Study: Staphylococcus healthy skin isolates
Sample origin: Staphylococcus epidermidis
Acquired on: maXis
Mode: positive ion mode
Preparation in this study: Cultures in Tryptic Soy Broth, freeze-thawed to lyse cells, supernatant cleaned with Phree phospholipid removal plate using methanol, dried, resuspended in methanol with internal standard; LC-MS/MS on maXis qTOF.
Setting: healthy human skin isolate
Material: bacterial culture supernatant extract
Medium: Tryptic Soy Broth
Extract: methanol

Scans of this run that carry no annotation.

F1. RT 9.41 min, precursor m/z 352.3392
strong (>30%): 329.322 352.339
medium (5-30%): 330.325
weak (<5%): 75.028 93.035 99.065 101.075 125.131 133.107 139.152 145.105 161.143 175.140 217.194 231.217 249.261 251.275 331.330

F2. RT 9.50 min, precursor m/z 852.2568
strong (>30%): 267.006 285.006 299.056 355.073 357.067 359.027 371.101 372.107 445.117 808.012
medium (5-30%): 225.045 239.097 300.062 301.057 356.069 373.092 446.125 809.022

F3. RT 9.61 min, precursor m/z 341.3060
strong (>30%): 341.308
medium (5-30%): 152.084 159.113 182.062 243.231 249.200 335.073

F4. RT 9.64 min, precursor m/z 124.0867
strong (>30%): 124.088
weak (<5%): 115.949

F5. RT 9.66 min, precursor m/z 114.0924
strong (>30%): 114.094
medium (5-30%): 113.108 114.271
weak (<5%): 114.068

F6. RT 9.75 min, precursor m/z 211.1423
strong (>30%): 211.141
medium (5-30%): 98.063 151.083 195.081 195.113

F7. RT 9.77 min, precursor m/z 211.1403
strong (>30%): 211.143
medium (5-30%): 85.060
weak (<5%): 154.073

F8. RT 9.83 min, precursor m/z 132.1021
strong (>30%): 132.104
medium (5-30%): 86.099

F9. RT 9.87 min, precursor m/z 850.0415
strong (>30%): 807.986 850.041
medium (5-30%): 181.069 227.937 248.908 264.025 299.933 301.951 309.971 359.920 391.925 431.897 451.940 569.375 655.983 675.997 807.874 808.991

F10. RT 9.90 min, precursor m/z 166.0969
strong (>30%): 124.083 166.094
medium (5-30%): 80.946 120.082
